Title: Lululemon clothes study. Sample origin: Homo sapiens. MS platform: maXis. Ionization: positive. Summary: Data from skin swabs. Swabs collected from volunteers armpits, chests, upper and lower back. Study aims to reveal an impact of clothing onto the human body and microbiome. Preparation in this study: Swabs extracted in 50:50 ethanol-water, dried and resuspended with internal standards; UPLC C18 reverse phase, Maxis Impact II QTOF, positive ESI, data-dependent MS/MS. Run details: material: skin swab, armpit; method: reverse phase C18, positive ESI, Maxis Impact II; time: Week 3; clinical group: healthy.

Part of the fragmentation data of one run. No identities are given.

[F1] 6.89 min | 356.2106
strong (>30%): 356.214 307.107 263.237 156.139 109.101 247.050 173.151 231.051 95.084 245.219

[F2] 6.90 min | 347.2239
strong (>30%): 347.229
medium (5-30%): 209.066 289.129 176.088 307.145 123.080 174.090 229.072 153.066 203.057

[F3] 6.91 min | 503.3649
strong (>30%): 117.092 175.133 99.081 115.075 219.174 233.176 367.275 291.216
medium (5-30%): 251.182 234.167

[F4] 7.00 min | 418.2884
strong (>30%): 117.112 175.163 157.150 99.097 233.214
medium (5-30%): 115.095 291.266 215.201 158.150 101.114

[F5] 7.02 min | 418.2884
strong (>30%): 117.131 175.193 99.115 157.176 233.255
medium (5-30%): 115.115 101.131 118.135 291.317 176.196

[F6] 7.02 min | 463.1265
strong (>30%): 223.140 299.164 225.121 297.185 131.152 117.132
medium (5-30%): 298.185 175.193 281.145 301.162

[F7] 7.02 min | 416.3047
strong (>30%): 117.132 175.193 157.176 99.115 233.255
medium (5-30%): 115.116 291.316 234.258 176.198 81.060

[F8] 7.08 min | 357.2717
strong (>30%): 117.119 175.174 233.229 115.140
medium (5-30%): 173.196 99.104 291.286 176.180 135.135 118.123

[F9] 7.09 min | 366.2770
strong (>30%): 117.119 115.139 175.174 233.232
medium (5-30%): 173.195 251.245 115.104 292.292 118.120 101.122

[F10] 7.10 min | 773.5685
strong (>30%): 173.183 713.665 231.234 714.668 115.131
medium (5-30%): 117.112 249.249 347.336 174.187 715.670

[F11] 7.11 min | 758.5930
strong (>30%): 237.149 173.182 179.098
medium (5-30%): 231.235 115.132 386.296 235.147 235.205 193.053 217.138

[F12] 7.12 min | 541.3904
strong (>30%): 117.111 175.163 233.216
medium (5-30%): 115.133 173.183 291.260 177.171 176.166 203.194 307.309

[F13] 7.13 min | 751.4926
strong (>30%): 385.273 386.775 539.332 386.268 385.775 307.143
medium (5-30%): 387.277 598.386 388.270 543.312

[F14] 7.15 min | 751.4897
strong (>30%): 386.240 385.244 385.748 386.753 403.242 277.107 308.118 387.746 201.086 387.283

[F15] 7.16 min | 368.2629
strong (>30%): 115.115 173.163 117.096 175.135 368.267 101.103 349.280
medium (5-30%): 268.269 366.423 116.119

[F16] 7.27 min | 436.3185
strong (>30%): 117.091 175.132 99.081
medium (5-30%): 157.122 233.174 115.075 291.216 101.095 234.180 97.065

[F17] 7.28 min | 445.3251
strong (>30%): 117.090 175.131 157.121 99.080 233.174
medium (5-30%): 291.216 115.076 349.261 292.214 176.137

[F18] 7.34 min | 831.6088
strong (>30%): 173.153 771.578 231.194 115.111
medium (5-30%): 289.236 772.582 249.204 117.088 347.281 829.639

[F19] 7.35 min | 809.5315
strong (>30%): 809.536
medium (5-30%): 414.252 415.250 414.764 415.759
weak (<5%): 416.260 655.358 463.215 425.189 598.324

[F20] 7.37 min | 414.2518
strong (>30%): 414.256 209.030 247.044 115.111 249.047 251.053 365.143 286.095 348.169 210.037

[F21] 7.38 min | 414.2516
strong (>30%): 414.255 412.414 247.044 347.136
medium (5-30%): 307.100 115.112 249.045 206.033 365.150 262.131

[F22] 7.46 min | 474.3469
strong (>30%): 117.091 157.122 175.132 99.081 233.174
medium (5-30%): 291.216 115.075 215.163 349.258 101.096

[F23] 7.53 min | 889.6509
strong (>30%): 173.152 829.619 231.194 830.620
medium (5-30%): 115.112 289.236 307.248 291.215 191.163 117.089

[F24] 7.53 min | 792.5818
strong (>30%): 115.111 117.091 173.153 175.131 101.095
medium (5-30%): 233.173 115.071 291.219 231.196 349.259

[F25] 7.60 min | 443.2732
strong (>30%): 443.275 191.015 249.060 115.113 231.055 405.188 425.184
medium (5-30%): 309.102 367.142 307.101

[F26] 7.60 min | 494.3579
strong (>30%): 175.131 117.091 233.175 283.174
medium (5-30%): 99.081 157.122 133.084 115.075 291.216 177.109

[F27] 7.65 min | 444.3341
strong (>30%): 117.091 175.132 115.110 173.152
medium (5-30%): 233.173 118.094 291.210 115.076 101.095 135.102

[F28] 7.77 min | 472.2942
strong (>30%): 472.295 307.106 173.151 207.020 249.052 209.029 247.044 231.053 365.143
medium (5-30%): 189.974

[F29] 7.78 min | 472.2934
strong (>30%): 472.295 173.152 115.113
medium (5-30%): 423.193 247.043 249.058 209.037 264.073 233.173 365.175

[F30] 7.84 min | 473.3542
strong (>30%): 117.090 175.132 115.111
medium (5-30%): 173.152 233.173 115.075 291.215 101.096 176.135 99.081
